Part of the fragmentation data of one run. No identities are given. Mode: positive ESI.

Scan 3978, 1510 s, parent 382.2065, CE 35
dominant [>50%]:
131.9911
major [20-50%]:
235.1019
trace [<5%]:
364.3102, 363.6775, 307.1772, 253.1306, 220.1145

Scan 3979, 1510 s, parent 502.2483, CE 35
dominant [>50%]:
370.9347, 238.9696
major [20-50%]:
294.9131, 208.9731
minor [5-20%]:
484.2044, 370.2214, 162.9630
trace [<5%]:
352.8529, 326.1365, 293.9785, 264.0061, 172.9868, 144.9615

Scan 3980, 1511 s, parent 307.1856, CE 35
dominant [>50%]:
176.0150
minor [5-20%]:
289.1517, 164.0806, 129.9719
trace [<5%]:
261.1066

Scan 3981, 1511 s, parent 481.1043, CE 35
dominant [>50%]:
352.0622
minor [5-20%]:
463.1523

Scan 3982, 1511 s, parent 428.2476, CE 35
dominant [>50%]:
297.0081, 134.9205, 132.0486
major [20-50%]:
410.1776, 296.2372, 279.0294
minor [5-20%]:
381.8884, 375.0732, 300.3029, 268.9862, 266.1554
trace [<5%]:
384.1490, 267.3044, 260.9743, 147.0671, 136.0364

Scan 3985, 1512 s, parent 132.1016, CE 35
dominant [>50%]:
85.9481

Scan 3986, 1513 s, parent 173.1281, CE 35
dominant [>50%]:
155.0353, 144.9791, 126.8840
major [20-50%]:
156.0557, 131.9160, 131.0844, 117.0404
minor [5-20%]:
151.9900, 140.9109, 136.8259, 130.1289, 116.0740, 98.9700, 97.0239, 94.9692, 86.0699, 78.9575, 76.9795, 73.9242

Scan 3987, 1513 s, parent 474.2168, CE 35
dominant [>50%]:
456.1772, 311.8448, 293.8198
major [20-50%]:
325.0345, 288.9297, 180.9066
minor [5-20%]:
450.9379, 437.9870, 430.1286, 403.1741, 399.1563, 375.4297, 359.2198, 327.2599, 312.7008, 308.0435, 273.3253, 270.8077, 207.1795, 163.0123, 162.0392, 144.8521

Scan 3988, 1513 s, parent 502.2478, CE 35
dominant [>50%]:
370.8718, 238.9363
major [20-50%]:
370.2191, 259.0476, 208.9203
minor [5-20%]:
484.1357, 294.9406, 258.2372, 172.9615, 162.9115
trace [<5%]:
353.1089, 322.1675, 263.9022, 223.0509, 145.0734

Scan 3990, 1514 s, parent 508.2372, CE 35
dominant [>50%]:
490.0685, 196.9649, 179.1060
minor [5-20%]:
378.9939, 340.8257, 180.9754, 146.9929
trace [<5%]:
346.1053

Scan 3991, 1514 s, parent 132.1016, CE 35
dominant [>50%]:
85.9371

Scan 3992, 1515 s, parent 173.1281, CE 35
dominant [>50%]:
155.0191, 145.0156, 131.9053, 130.9477, 126.9636
major [20-50%]:
152.0971
minor [5-20%]:
158.1870, 142.9531, 141.0501, 129.0013, 113.0075, 111.0471, 99.0860, 95.0256
trace [<5%]:
114.8913, 96.9474, 91.0879, 86.0801, 68.9511

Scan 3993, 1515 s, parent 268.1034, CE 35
dominant [>50%]:
135.9936

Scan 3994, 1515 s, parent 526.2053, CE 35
dominant [>50%]:
517.3987, 508.2122, 379.0618, 364.2177, 337.1296, 182.2357
major [20-50%]:
492.3925, 489.5753, 485.0031, 482.2250, 411.3629, 397.2480, 377.1976, 370.9409, 333.3090, 292.2757, 289.3298, 167.1499
minor [5-20%]:
464.2117, 421.4282, 374.0016, 335.0739

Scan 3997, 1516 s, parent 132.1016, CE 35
dominant [>50%]:
85.9031

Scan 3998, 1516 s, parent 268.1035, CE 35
dominant [>50%]:
135.9466

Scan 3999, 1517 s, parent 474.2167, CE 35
dominant [>50%]:
456.2720, 293.9086
major [20-50%]:
324.8790, 312.2766
minor [5-20%]:
465.6857, 438.6957, 436.3123, 428.0753, 409.0843, 392.0522, 382.1973, 359.2910, 345.2110, 343.3437, 342.1986, 308.1991, 258.7292, 230.1387, 226.2333, 162.9936, 145.0036
trace [<5%]:
357.2118

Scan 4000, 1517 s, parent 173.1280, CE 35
dominant [>50%]:
155.1116, 145.0219
major [20-50%]:
151.9540, 131.0427, 129.8698, 127.0282, 116.8740
minor [5-20%]:
156.0495, 153.0252, 137.0036, 131.9012, 128.9799, 115.8458, 114.9581, 95.1109, 76.9134
trace [<5%]:
163.9589, 128.1492, 123.0732, 104.8997, 88.9212, 71.8904

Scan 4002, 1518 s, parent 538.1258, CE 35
dominant [>50%]:
409.0549, 334.0417
minor [5-20%]:
520.1747, 306.0060, 231.1269
trace [<5%]:
316.9942

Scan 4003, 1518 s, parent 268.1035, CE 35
dominant [>50%]:
135.9717

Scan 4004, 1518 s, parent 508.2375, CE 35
dominant [>50%]:
490.0910, 196.9919, 179.0209
major [20-50%]:
146.9585
minor [5-20%]:
489.4061, 379.1718, 345.9791, 323.0183, 303.9847
trace [<5%]:
263.0667, 245.0118, 182.1253

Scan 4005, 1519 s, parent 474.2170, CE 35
dominant [>50%]:
456.2337, 293.8021
major [20-50%]:
324.8404, 312.2917, 288.9196
minor [5-20%]:
444.1709, 428.8121, 414.9223, 403.3728, 400.4585, 367.1021, 359.1263, 345.1061, 341.2121, 333.3323, 317.1093, 306.8811, 283.1143, 179.0874, 161.8858, 148.9769, 145.0429

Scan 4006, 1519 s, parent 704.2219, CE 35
dominant [>50%]:
365.0274, 219.0900
major [20-50%]:
520.8229, 450.8479, 347.0737, 328.9533
minor [5-20%]:
668.5899, 650.5727, 614.7484, 503.0978, 431.0752, 414.8718, 363.8395, 302.7301, 298.7724, 287.0992, 269.2081
trace [<5%]:
632.9813, 554.7287, 465.3570, 457.1793, 300.9402

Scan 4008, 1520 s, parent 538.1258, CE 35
dominant [>50%]:
409.0331, 334.0291
minor [5-20%]:
520.1636, 306.0847, 231.0544
trace [<5%]:
317.0101

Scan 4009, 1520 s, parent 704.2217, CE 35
dominant [>50%]:
364.8967
major [20-50%]:
520.9548, 450.9109, 328.8381, 287.0553, 219.0052
minor [5-20%]:
668.5223, 667.2382, 650.6631, 632.8931, 596.6208, 538.9517, 511.1201, 347.0159, 269.0147
trace [<5%]:
651.3574, 497.9730, 414.9527, 396.8741, 375.0294, 321.9253, 302.9525

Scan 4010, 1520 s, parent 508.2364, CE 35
dominant [>50%]:
490.1364, 196.9222, 178.9428
major [20-50%]:
146.9734
minor [5-20%]:
379.2419, 358.7856, 340.8519, 322.9962, 245.1871, 181.0040
trace [<5%]:
361.2090, 304.2207, 263.1810

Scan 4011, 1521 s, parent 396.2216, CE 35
dominant [>50%]:
132.0623
major [20-50%]:
234.1013
minor [5-20%]:
378.4027, 350.1742, 276.0305, 267.0874
trace [<5%]:
352.1395, 321.0682, 167.1341

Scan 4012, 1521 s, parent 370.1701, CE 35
dominant [>50%]:
132.0420
major [20-50%]:
352.2824, 208.0873
minor [5-20%]:
353.1270, 328.1276, 190.1368
trace [<5%]:
360.9776, 334.1190

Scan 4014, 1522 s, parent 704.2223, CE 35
dominant [>50%]:
520.8505, 364.8828
major [20-50%]:
450.7545, 346.9769, 287.0916, 218.9117
minor [5-20%]:
687.2859, 668.8555, 651.0222, 522.1447, 431.1319, 414.9474, 374.8937, 329.2260, 322.0544, 269.0096, 251.0667, 240.9869
trace [<5%]:
588.9088, 572.0635, 335.2320, 243.1139

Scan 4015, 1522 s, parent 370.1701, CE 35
dominant [>50%]:
132.0254
major [20-50%]:
208.0441
minor [5-20%]:
352.8282, 352.1349, 335.1466, 334.2004, 327.9080, 324.2054
trace [<5%]:
241.0255, 239.0714, 206.1065

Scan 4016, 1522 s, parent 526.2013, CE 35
dominant [>50%]:
508.0582, 397.1269, 364.2573, 361.0183, 304.1232
major [20-50%]:
510.3690, 506.2676, 379.2773, 332.2014, 294.3678, 288.2233, 182.0518
minor [5-20%]:
451.3188, 410.1808, 369.8808, 359.0193, 351.2736, 349.9337, 319.0815, 300.1851, 291.0044, 275.8691

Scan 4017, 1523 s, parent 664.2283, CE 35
dominant [>50%]:
364.8223
major [20-50%]:
628.2676, 438.3597, 264.8683
minor [5-20%]:
646.1934, 644.0238, 607.4911, 592.2029, 541.9387, 496.7141, 495.4620, 460.2554, 455.3063, 454.4939, 439.0208, 402.8082, 322.7830, 320.2260, 314.7755, 307.2839, 255.1318, 210.9627

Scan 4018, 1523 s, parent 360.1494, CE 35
dominant [>50%]:
342.9200, 342.0932, 324.9203, 198.0835
major [20-50%]:
324.2456, 314.3404, 289.8896, 288.9709, 153.0484, 152.1170, 151.0374
minor [5-20%]:
350.3895, 328.1560, 315.1671, 296.0616, 258.0935, 238.0150, 206.1395, 196.0939, 179.9812, 162.8871, 130.1215

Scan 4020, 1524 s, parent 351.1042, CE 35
dominant [>50%]:
253.0953, 219.1230, 209.1673
major [20-50%]:
319.0807, 307.2426, 232.1610
minor [5-20%]:
342.0071, 333.1370, 317.1333, 315.3940, 305.1580, 264.1332, 260.9564, 248.9773, 241.1327, 233.9942, 224.1651, 214.8519, 212.1625, 203.9765, 165.9974, 148.1066

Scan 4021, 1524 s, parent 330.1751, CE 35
dominant [>50%]:
312.7036
minor [5-20%]:
294.1870, 168.0731, 151.0124, 150.1570
trace [<5%]:
295.1315

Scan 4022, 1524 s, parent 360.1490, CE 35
dominant [>50%]:
342.9008, 342.0092, 324.8541, 198.1877, 150.9750
major [20-50%]:
323.9601, 313.9416, 197.2325, 153.1241
minor [5-20%]:
333.1214, 316.0162, 314.8878, 300.1917, 298.0734, 295.9063, 288.9709, 270.0826, 238.0474, 195.9297, 152.0745, 127.1302, 116.0714

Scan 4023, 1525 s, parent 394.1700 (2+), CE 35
dominant [>50%]:
358.4633, 247.0926, 196.8761
major [20-50%]:
377.2780, 376.0210, 228.9467, 132.1981
minor [5-20%]:
526.4525, 362.7293, 340.7409, 339.3417, 332.0362, 320.2529, 265.3917, 232.1798, 196.0408, 180.9340, 179.0811, 150.9893, 149.1038, 147.0875, 136.8686

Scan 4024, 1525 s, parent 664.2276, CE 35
dominant [>50%]:
364.4433
major [20-50%]:
628.2983, 496.1699, 438.7027, 365.0672, 306.9691, 265.0767, 211.0733
minor [5-20%]:
542.1756, 524.2785, 496.8832, 478.7692, 456.9798, 421.4490, 420.8469, 346.9269, 323.1848, 271.2037, 263.0329, 255.0674, 229.0538, 227.2326

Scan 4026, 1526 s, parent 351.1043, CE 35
dominant [>50%]:
333.2845, 307.0481, 253.0944, 219.1727
major [20-50%]:
342.2248, 305.2369, 209.1833, 189.1217, 188.1939, 176.0634, 168.2046
minor [5-20%]:
344.3633, 334.1443, 332.2940, 320.8196, 319.1602, 291.0353, 267.3310, 264.1923, 231.9906, 192.1793, 171.1138

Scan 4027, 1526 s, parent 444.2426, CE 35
dominant [>50%]:
151.0850
major [20-50%]:
312.8420
minor [5-20%]:
400.3077

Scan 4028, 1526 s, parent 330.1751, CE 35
dominant [>50%]:
312.7809
minor [5-20%]:
168.0666, 151.0103
trace [<5%]:
311.8300, 150.0579

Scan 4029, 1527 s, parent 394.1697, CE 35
dominant [>50%]:
196.9143
major [20-50%]:
247.1012, 137.0615
minor [5-20%]:
376.0458, 349.8384, 348.0227, 337.0507, 330.2530, 319.3612, 292.2373, 287.9950, 265.1525, 232.2100, 229.0716, 179.2262
trace [<5%]:
379.0060, 376.9860, 340.9167, 322.9490, 310.1960, 306.0529, 181.1178

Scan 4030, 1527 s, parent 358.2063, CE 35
dominant [>50%]:
196.1549, 151.0771
minor [5-20%]:
340.2918, 312.9023
trace [<5%]:
312.2768

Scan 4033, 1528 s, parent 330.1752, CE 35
dominant [>50%]:
312.7857
major [20-50%]:
150.9892
minor [5-20%]:
311.6795, 167.9730, 149.9809
trace [<5%]:
294.9440, 258.8380

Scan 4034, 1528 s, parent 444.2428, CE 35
dominant [>50%]:
151.0644
major [20-50%]:
312.9799
minor [5-20%]:
400.3102, 312.2643

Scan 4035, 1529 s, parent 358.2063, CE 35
dominant [>50%]:
196.0011, 150.9810
minor [5-20%]:
312.8029
trace [<5%]:
340.3344

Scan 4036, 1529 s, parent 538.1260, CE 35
dominant [>50%]:
410.1001, 335.0792, 333.9910
major [20-50%]:
521.2173, 409.0175
minor [5-20%]:
307.1128, 305.9958, 231.0845
trace [<5%]:
318.1502, 317.0740, 232.0194

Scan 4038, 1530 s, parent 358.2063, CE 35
dominant [>50%]:
196.1168, 151.0478
minor [5-20%]:
312.8251
trace [<5%]:
340.2084, 133.0322

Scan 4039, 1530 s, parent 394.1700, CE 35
dominant [>50%]:
196.9666
major [20-50%]:
375.9814, 358.2226, 348.3819, 247.0052, 178.8794
minor [5-20%]:
358.9546, 341.1846, 340.3211, 323.0522, 320.3764, 311.1561, 293.1934, 277.0888, 264.9035, 262.1933, 228.9885, 209.2319, 180.9245, 132.1293
trace [<5%]:
350.3294, 152.9786

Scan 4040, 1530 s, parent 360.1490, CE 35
dominant [>50%]:
342.3030, 324.7457, 198.0856
major [20-50%]:
343.1596, 196.0510, 153.0535, 151.9360, 151.1738
minor [5-20%]:
351.1027, 341.3712, 316.2418, 306.8147, 298.1728, 267.9240, 258.0695, 228.0624, 226.0062, 211.9034, 180.0965, 165.0547, 162.0964
trace [<5%]:
225.2681

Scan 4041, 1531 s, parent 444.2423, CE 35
dominant [>50%]:
151.0194
major [20-50%]:
312.9341
minor [5-20%]:
400.2041, 338.9828
trace [<5%]:
426.2788

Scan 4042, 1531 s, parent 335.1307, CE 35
dominant [>50%]:
172.9984
minor [5-20%]:
317.1653
trace [<5%]:
204.0693

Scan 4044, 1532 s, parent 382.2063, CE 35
dominant [>50%]:
131.9703
major [20-50%]:
364.0930
minor [5-20%]:
373.8645, 350.1247, 346.8968, 336.7207, 328.9853, 311.1543, 293.2598, 261.1364, 253.1816, 251.9235, 251.1386, 236.8589, 235.0873, 233.9195, 216.9816, 214.0406, 213.2380, 185.1019, 167.1329, 150.1568

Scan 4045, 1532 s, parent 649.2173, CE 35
dominant [>50%]:
631.2350, 526.5484, 324.9539
major [20-50%]:
632.4842, 582.9869, 516.4888, 503.3113, 499.5563, 487.2257, 471.3121, 306.8810, 272.8263
minor [5-20%]:
629.3691, 543.0384, 537.7239, 498.1518, 392.4134, 326.8572, 308.1050, 292.0681, 255.1046, 190.0198

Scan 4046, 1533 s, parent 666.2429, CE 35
dominant [>50%]:
649.0021, 648.3844
minor [5-20%]:
647.2540, 630.9490, 630.1294, 520.4576, 516.2477, 468.7096, 462.2707, 456.9963, 364.2918, 325.2782, 285.0014
trace [<5%]:
607.4148, 516.9025, 497.8467, 363.0656, 322.8171

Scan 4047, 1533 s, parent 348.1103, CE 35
dominant [>50%]:
226.9688
minor [5-20%]:
186.0061, 168.9604
trace [<5%]:
330.1428, 209.0358, 168.1761, 151.0251

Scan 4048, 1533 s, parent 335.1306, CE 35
dominant [>50%]:
172.9535
minor [5-20%]:
316.9321

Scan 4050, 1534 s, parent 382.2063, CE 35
dominant [>50%]:
132.0615
minor [5-20%]:
365.0084, 364.1232, 346.7178, 337.2575, 336.1835, 329.0459, 310.0696, 293.0095, 237.1250, 235.1166, 233.0876, 220.0914, 214.0860, 213.1644, 185.1299, 166.9160, 149.1646
trace [<5%]:
328.0784, 253.1286, 250.9475, 181.1512

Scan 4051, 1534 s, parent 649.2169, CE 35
dominant [>50%]:
631.2070, 325.3123
major [20-50%]:
502.8636, 475.1142, 459.0808, 438.7083
minor [5-20%]:
605.1644, 602.6688, 517.0783, 505.1425, 498.7351, 486.9387, 479.2275, 457.3023, 449.9700, 445.3286, 421.1912, 364.4507, 314.6605, 287.7502, 285.0261, 255.1215

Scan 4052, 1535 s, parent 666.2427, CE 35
dominant [>50%]:
648.6005
major [20-50%]:
649.2999
minor [5-20%]:
630.7548, 516.2985, 458.7582
trace [<5%]:
536.9918, 498.3721, 477.9742, 474.3361, 463.2935, 460.7415, 430.4514, 306.8871

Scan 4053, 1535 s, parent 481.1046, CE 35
dominant [>50%]:
352.0973
minor [5-20%]:
463.1036
trace [<5%]:
305.2035

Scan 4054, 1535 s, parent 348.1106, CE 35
dominant [>50%]:
226.9639
minor [5-20%]:
186.1128, 169.0487, 168.0258
trace [<5%]:
209.0116, 151.0026

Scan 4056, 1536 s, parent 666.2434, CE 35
dominant [>50%]:
649.0181, 648.3605
major [20-50%]:
516.3977, 364.9688
minor [5-20%]:
630.9044, 609.2686, 579.4839, 517.1431, 463.3022, 458.9493, 457.2323, 366.9603, 307.2295
trace [<5%]:
539.2132, 325.0679, 284.8710

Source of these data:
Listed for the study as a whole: Petroselinum crispum, blank sample
Mass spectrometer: LTQ-FT (Thermo Fisher Scientific)
This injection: tissue: shoot; treatment: greenhouse grown; cultivar: Paramount; organism: Petroselinum crispum
Study: LC-MS analysis of parsley
